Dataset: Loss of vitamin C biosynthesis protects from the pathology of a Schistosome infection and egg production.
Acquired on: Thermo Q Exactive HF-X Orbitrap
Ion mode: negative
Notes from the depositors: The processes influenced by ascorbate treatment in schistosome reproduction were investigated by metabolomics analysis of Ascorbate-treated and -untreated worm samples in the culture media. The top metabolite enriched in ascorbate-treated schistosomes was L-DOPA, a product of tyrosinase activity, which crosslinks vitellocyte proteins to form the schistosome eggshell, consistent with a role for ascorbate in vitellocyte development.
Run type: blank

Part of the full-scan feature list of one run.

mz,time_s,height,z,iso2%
234.034,164,3.2e6,-,-
79.958,164,2.8e6,-,-
181.992,164,2.4e6,-,-
508.341,164,2.0e6,1,-
157.087,164,2.0e6,-,-
580.362,164,1.9e6,1,-
145.087,164,1.8e6,-,-
149.061,164,1.6e6,-,-
154.087,164,1.5e6,-,-
129.019,164,1.5e6,-,-
135.045,165,3.5e7,1,-
255.088,165,5.4e6,-,-
386.146,165,4.1e6,-,-
249.078,165,2.7e6,2,-
262.096,165,2.0e6,2,-
480.310,165,1.8e6,-,-
94.981,167,3.0e7,-,-
141.017,167,1.1e7,-,-
76.970,167,3.8e6,-,-
121.030,168,1.0e7,-,-
135.945,168,7.5e6,1,-
94.981,170,2.5e7,-,-
94.981,171,2.9e7,-,-
233.105,171,3.2e6,1,-
119.035,173,3.0e6,-,-
208.065,174,2.1e6,-,-
94.981,178,2.6e7,-,-
119.035,178,5.3e6,-,-
101.061,178,3.6e6,-,-
121.031,181,1.4e6,-,-
166.054,182,6.1e6,-,-
208.065,182,2.2e6,-,-
94.981,183,2.9e7,-,-
121.030,183,1.1e7,-,-
94.981,186,2.4e7,-,-
94.981,191,2.4e7,-,-
283.264,195,6.0e6,-,-
353.049,196,5.6e7,1,3
135.945,196,7.7e6,-,-
172.958,196,5.7e6,-,-
375.031,196,3.7e6,1,4
111.020,196,1.8e6,-,-
115.921,196,1.6e6,-,-
94.981,197,2.8e7,-,-
124.991,197,2.8e6,-,-
121.030,198,1.6e7,-,-
255.233,198,9.7e6,-,-
121.031,198,2.3e6,-,-
114.936,198,1.9e6,-,-
94.981,202,1.9e7,-,-
101.061,203,3.4e6,-,-
94.981,204,2.1e7,-,-
121.030,204,1.6e7,1,-
87.045,204,1.7e6,-,-
121.030,212,1.3e7,-,-
141.017,214,6.9e6,-,-
119.035,216,5.5e6,-,-
119.035,221,6.8e6,-,-
94.981,223,3.8e6,-,-
87.045,223,1.6e6,-,-
87.045,227,1.5e6,-,-
119.035,228,6.0e6,-,-
141.017,231,9.1e6,-,-
101.061,235,3.3e6,-,-
94.981,235,2.4e6,-,-
133.992,235,1.6e6,-,-
156.991,241,2.8e6,-,-
168.989,241,2.4e6,-,-
101.061,242,3.4e6,-,-
128.942,244,5.7e6,1,29
128.035,244,3.0e6,-,-
94.981,244,2.2e6,-,-
384.972,246,3.1e6,1,-
119.035,247,7.4e6,-,-
170.833,249,1.5e6,-,-
119.035,253,9.3e6,-,-
94.981,255,1.9e6,-,-
141.017,257,1.2e7,-,-
101.061,260,3.0e6,-,-
168.989,266,2.2e6,-,-
141.017,268,1.4e7,-,-
101.061,268,3.2e6,-,-
255.233,269,1.0e7,-,-
87.009,269,3.7e6,-,-
119.035,271,9.8e6,-,-
87.009,274,1.0e7,-,-
119.035,276,9.8e6,-,-
101.061,277,3.1e6,-,-
168.989,277,2.1e6,-,-
87.009,280,1.3e7,1,-
119.035,281,1.0e7,-,-
168.989,285,1.7e6,-,-
141.017,287,1.7e7,-,-
156.991,287,4.5e6,-,-
135.971,287,2.5e6,-,-
119.035,288,1.1e7,-,-
87.009,289,3.2e6,-,-
141.017,292,1.6e7,-,-
130.088,294,2.9e6,-,-
101.061,296,2.6e6,-,-
